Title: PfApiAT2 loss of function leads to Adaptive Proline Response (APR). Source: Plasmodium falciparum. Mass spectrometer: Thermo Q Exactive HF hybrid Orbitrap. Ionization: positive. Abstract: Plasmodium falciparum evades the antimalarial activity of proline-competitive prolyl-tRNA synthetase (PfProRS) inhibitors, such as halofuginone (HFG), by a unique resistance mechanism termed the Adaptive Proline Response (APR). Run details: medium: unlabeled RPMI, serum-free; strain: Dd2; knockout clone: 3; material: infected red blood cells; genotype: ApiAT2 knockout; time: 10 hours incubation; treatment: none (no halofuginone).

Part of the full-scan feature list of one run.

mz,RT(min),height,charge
125.986,8.98,9.9e6,1
167.013,8.98,4.9e6,-
84.960,8.98,3.7e6,-
162.112,8.98,6.5e7,1
188.128,9.00,5.0e6,1
74.096,9.01,2.1e7,1
118.086,9.02,3.5e7,-
74.096,9.07,2.1e7,-
131.118,9.09,2.2e7,-
156.042,9.10,3.3e6,-
140.068,9.11,5.2e6,-
158.027,9.12,7.8e6,-
118.086,9.13,2.7e8,1
156.042,9.14,3.3e6,1
177.134,9.15,3.8e6,-
74.096,9.15,2.0e7,-
74.096,9.17,2.1e7,-
119.090,9.17,5.1e6,-
74.096,9.19,2.0e7,1
74.096,9.23,2.0e7,-
104.107,9.25,3.2e6,-
158.027,9.25,7.2e6,-
74.096,9.26,1.9e7,1
74.096,9.28,2.0e7,-
175.119,9.33,2.0e8,1
74.096,9.33,1.9e7,-
123.056,9.33,4.3e6,-
197.101,9.33,3.3e6,1
158.027,9.35,7.8e6,-
664.116,9.36,4.9e6,1
144.102,9.36,3.1e7,-
104.107,9.37,8.4e6,1
118.086,9.37,3.9e6,-
74.096,9.38,1.5e7,-
123.056,9.39,5.2e6,-
156.077,9.39,1.4e7,-
158.027,9.39,7.4e6,-
145.105,9.39,4.1e6,1
144.102,9.40,5.7e7,1
118.086,9.40,4.2e6,-
74.096,9.41,1.9e7,-
123.056,9.41,8.0e6,1
116.071,9.43,7.4e6,1
156.077,9.43,2.4e7,1
72.081,9.43,5.7e6,-
74.096,9.44,1.8e7,-
133.097,9.44,4.5e6,1
72.081,9.44,1.2e7,-
116.071,9.44,6.5e6,-
158.027,9.46,7.3e6,-
72.081,9.46,1.5e7,-
123.056,9.46,6.6e6,-
89.107,9.47,4.5e6,-
118.086,9.48,3.6e6,-
130.086,9.48,3.1e6,-
72.081,9.48,2.2e7,-
104.107,9.48,1.2e7,1
140.961,9.48,3.1e6,1
72.081,9.50,4.9e7,1
89.107,9.50,9.1e6,-
158.027,9.50,6.8e6,-
86.096,9.51,3.8e6,1
72.081,9.52,5.8e7,1
130.086,9.52,2.9e7,-
189.134,9.53,5.3e6,1
89.107,9.54,1.7e7,1
72.081,9.54,6.3e7,1
158.027,9.54,7.1e6,-
84.081,9.54,3.2e6,1
104.107,9.55,3.1e6,-
130.086,9.56,4.5e7,-
169.095,9.56,3.5e6,1
147.113,9.56,9.0e7,1
309.165,9.56,1.0e7,1
123.056,9.56,6.6e6,-
118.086,9.56,3.3e6,-
116.071,9.56,3.2e6,-
72.081,9.56,5.8e7,1
384.187,9.59,3.3e6,-
72.081,9.61,2.7e7,-
213.098,9.63,2.1e7,1
72.081,9.66,1.2e7,-
229.154,9.66,4.3e6,1
74.096,9.67,1.9e7,-
123.056,9.68,3.8e6,-
74.096,9.70,1.9e7,-
74.096,9.73,2.0e7,-
72.081,9.75,6.4e6,-
144.102,9.75,3.2e6,1
74.096,9.76,1.9e7,-
158.027,9.77,7.4e6,-
158.027,9.81,7.7e6,-
234.181,9.83,1.3e7,1
74.096,9.83,1.9e7,-
74.096,9.84,1.9e7,-
122.072,9.87,3.2e7,1
74.096,9.87,1.9e7,1
144.048,9.87,1.1e7,1
265.111,9.87,9.9e7,1
74.096,9.90,1.9e7,-
174.160,9.91,3.6e6,1
188.175,9.93,3.7e7,1
203.150,9.95,1.4e7,1
74.096,9.95,1.8e7,-
74.096,9.97,1.7e7,-
74.096,10.02,1.8e7,1
74.096,10.04,1.9e7,1
74.096,10.06,1.9e7,-
241.154,10.09,3.2e6,1
74.096,10.12,1.8e7,-
74.096,10.13,1.9e7,-
146.165,10.13,3.5e6,-
74.096,10.17,1.9e7,-
158.027,10.27,7.8e6,-
244.165,10.28,2.1e7,1
74.096,10.28,1.8e7,-
74.096,10.33,1.9e7,-
146.165,10.33,3.9e6,-
74.096,10.35,1.9e7,-
104.107,10.38,3.2e6,1
399.144,10.39,3.6e6,-
74.096,10.42,1.8e7,-
146.165,10.44,4.0e6,-
175.144,10.45,3.7e6,1
175.144,10.46,3.5e6,-
74.096,10.47,2.0e7,1
146.165,10.47,4.2e6,-
198.124,10.50,4.1e6,-
130.159,10.53,6.8e6,-
146.165,10.55,1.4e7,-
74.096,10.55,1.9e7,-
74.096,10.58,1.8e7,-
147.168,10.58,5.8e6,-
158.027,10.59,8.0e6,-
258.110,10.60,5.9e7,1
280.092,10.60,3.2e6,1
72.081,10.63,7.7e6,-
112.112,10.63,7.0e6,-
158.027,10.65,8.6e6,-
130.142,10.66,3.2e6,-
146.165,10.66,4.5e8,1
72.081,10.66,1.1e7,-
147.168,10.67,3.5e7,1
129.139,10.68,4.3e7,-
112.112,10.68,1.1e7,1
146.165,10.70,4.3e8,-
147.162,10.70,5.1e6,1
72.081,10.71,1.1e7,-
112.112,10.71,9.1e6,-
74.096,10.72,1.6e7,-
74.096,10.73,1.5e7,-
158.027,10.74,7.3e6,-
74.096,10.75,1.6e7,-
158.027,10.78,7.8e6,-
72.081,10.78,6.8e6,-
146.165,10.80,2.4e8,-
146.165,10.82,2.3e8,-
72.081,10.82,5.3e6,-
112.112,10.82,5.1e6,-
74.096,10.82,1.7e7,-
74.096,10.84,1.7e7,-
72.081,10.84,4.7e6,-
158.027,10.85,8.2e6,-
147.168,10.86,1.5e7,-
74.096,10.87,1.8e7,-
158.027,10.88,7.4e6,-
112.112,10.88,4.1e6,-
146.165,10.90,1.7e8,-
74.096,10.90,1.7e7,-
112.112,10.90,4.0e6,-
158.027,10.91,7.6e6,-
112.112,10.92,3.8e6,-
146.165,10.93,1.6e8,1
74.096,10.94,1.8e7,-
72.081,10.94,3.7e6,-
147.168,10.95,1.0e7,-
158.027,10.95,7.3e6,-
146.165,10.97,1.4e8,-
74.096,10.97,1.7e7,-
158.027,11.00,8.3e6,-
246.181,11.00,3.9e6,1
72.081,11.02,3.3e6,-
147.168,11.03,8.4e6,-
74.096,11.04,1.8e7,-
158.027,11.05,8.3e6,-
146.165,11.05,1.3e8,-
130.159,11.05,6.5e6,-
112.112,11.05,3.2e6,-
158.027,11.07,8.1e6,-
147.168,11.08,8.3e6,-
74.096,11.09,1.5e7,-
130.159,11.17,4.6e6,-
184.073,11.20,4.0e8,1
367.139,11.20,2.0e7,1
206.055,11.20,1.5e7,1
242.641,11.20,8.3e6,2
389.121,11.20,3.7e6,1
74.096,11.21,1.4e7,-
130.159,11.24,5.1e6,-
158.027,11.31,8.3e6,-
158.027,11.34,8.1e6,-
146.165,11.36,7.8e7,1
74.096,11.36,1.6e7,-
158.027,11.39,7.5e6,-
189.159,11.44,9.5e7,1
158.027,11.44,8.5e6,-
74.096,11.45,1.3e7,-
147.168,11.49,5.2e6,-
74.096,11.49,1.6e7,-
147.168,11.50,5.5e6,-
158.027,11.52,8.3e6,-
215.093,11.52,6.6e6,1
146.165,11.54,7.3e7,-
74.096,11.55,1.7e7,-
74.096,11.60,1.6e7,-
179.128,11.66,3.3e7,2
147.168,11.66,5.7e6,-
357.249,11.67,1.8e7,1
158.027,11.70,8.5e6,-
146.165,11.75,6.4e7,-
74.096,11.77,1.9e7,1
146.165,11.78,6.9e7,1
74.096,11.78,1.6e7,1
147.168,11.82,4.7e6,-
158.027,11.82,8.1e6,-
74.096,11.84,1.8e7,-
74.096,11.86,1.7e7,-
74.096,11.88,1.6e7,-
74.096,11.93,1.7e7,-
369.249,11.94,4.2e6,1
185.128,11.95,8.1e6,-
74.096,11.96,1.6e7,-
158.027,11.96,7.5e6,-
74.096,11.98,1.7e7,-
158.027,11.98,8.2e6,-
146.165,12.02,5.7e7,1
158.027,12.04,8.1e6,-
74.096,12.05,1.8e7,1
147.168,12.09,4.4e6,-
158.027,12.12,8.5e6,-
74.096,12.12,1.6e7,-
74.096,12.17,1.7e7,-
158.027,12.18,8.0e6,-
74.096,12.22,1.7e7,-
146.165,12.27,5.3e7,-
74.096,12.27,1.8e7,-
74.096,12.30,1.6e7,-
158.027,12.31,8.5e6,-
130.159,12.33,6.7e6,-
74.096,12.34,1.9e7,1
147.168,12.34,4.2e6,-
146.165,12.39,4.9e7,-
146.165,12.40,4.7e7,-
147.168,12.42,3.7e6,-
74.096,12.48,1.7e7,1
74.096,12.49,1.8e7,1
74.096,12.51,1.6e7,-
74.096,12.55,1.7e7,1
146.165,12.58,4.2e7,-
74.096,12.61,1.6e7,-
158.027,12.62,8.1e6,-
74.096,12.62,1.6e7,1
147.168,12.64,3.6e6,-
74.096,12.65,1.8e7,1
158.027,12.67,7.9e6,-
146.165,12.71,4.4e7,1
74.096,12.71,1.5e7,-
74.096,12.72,1.6e7,-
129.139,12.73,3.9e6,-
74.096,12.77,1.6e7,-
74.096,12.83,1.5e7,-
158.027,12.83,7.7e6,-
146.165,12.86,4.2e7,-
74.096,12.86,1.6e7,1
74.096,12.90,1.6e7,-
158.027,12.93,8.3e6,-
129.139,12.99,3.9e6,-
74.096,13.01,1.6e7,-
158.027,13.05,8.2e6,-
74.096,13.07,1.7e7,-
129.139,13.08,4.2e6,-
146.165,13.11,4.1e7,1
74.096,13.13,1.4e7,-
74.096,13.17,1.5e7,1
146.165,13.18,3.8e7,-
74.096,13.18,1.6e7,-
186.221,13.24,9.3e7,1
146.165,13.24,4.4e7,1
74.096,13.24,1.7e7,-
130.159,13.24,8.0e6,1
158.027,13.29,8.5e6,-
74.096,13.30,1.5e7,-
74.096,13.32,1.6e7,-
146.165,13.34,3.6e7,-
146.165,13.38,3.6e7,-
158.027,13.38,8.6e6,-
74.096,13.39,1.7e7,1
146.165,13.41,3.3e7,-
74.096,13.44,1.6e7,-
146.165,13.59,3.2e7,1
74.096,13.59,1.7e7,1
158.027,13.60,8.6e6,-
214.089,13.61,6.3e7,-
74.096,13.67,1.4e7,1
158.027,13.67,8.2e6,-
74.096,13.69,1.4e7,-
74.096,13.70,1.2e7,-
74.096,13.71,1.3e7,-
757.299,13.91,4.5e6,-
757.399,13.92,4.2e6,-
757.148,13.92,3.3e6,-
797.157,13.94,4.1e6,1
797.104,13.95,4.8e6,-
797.209,13.95,3.6e6,-
757.349,13.95,4.1e6,-
757.249,13.96,4.3e6,1
721.190,13.97,3.7e6,1
721.333,14.00,3.4e6,-
757.199,14.00,4.2e6,-
721.286,14.00,3.5e6,-
796.999,14.03,3.7e6,1
721.238,14.03,3.2e6,-
797.051,14.03,5.1e6,-
796.893,14.03,3.4e6,-
158.027,14.10,5.8e6,-
158.027,14.20,6.2e6,-
158.027,14.26,6.7e6,-
146.165,14.32,3.9e6,-
158.027,14.40,6.8e6,-
146.165,14.40,4.4e6,-
74.096,14.43,6.2e6,-
146.165,14.46,4.8e6,-
74.096,14.53,7.0e6,-
74.096,14.56,7.4e6,-
74.096,14.59,7.6e6,-
74.096,14.69,9.4e6,-
74.096,14.73,9.4e6,-
74.096,14.80,1.1e7,-
158.027,14.83,7.7e6,-
74.096,14.90,1.2e7,-
146.165,15.00,1.1e7,1
74.096,15.01,1.3e7,-
74.096,15.06,1.2e7,-
146.165,15.07,1.2e7,-
74.096,15.12,1.3e7,-
74.096,15.12,1.2e7,-
74.096,15.17,1.3e7,-
146.165,15.17,1.3e7,-
74.096,15.20,1.3e7,-
74.096,15.21,1.2e7,-
158.027,15.23,7.8e6,-
74.096,15.28,1.2e7,-
74.096,15.39,1.3e7,-
146.165,15.39,1.2e7,1
74.096,15.40,1.3e7,-
146.165,15.43,1.3e7,-
74.096,15.45,1.2e7,-
74.096,15.46,1.4e7,-
146.165,15.50,1.3e7,-
158.027,15.51,8.1e6,-
74.096,15.57,1.4e7,1
74.096,15.61,1.4e7,1
146.165,15.64,1.3e7,-
74.096,15.67,1.5e7,-
146.165,15.71,1.4e7,1
74.096,15.74,1.5e7,1
74.096,15.86,1.4e7,-
186.222,15.88,7.6e7,1
146.165,15.88,1.4e7,-
74.096,15.91,1.4e7,1
158.027,15.92,8.2e6,-
74.096,15.93,1.3e7,-
74.096,15.96,1.4e7,-
130.159,15.98,6.4e6,-
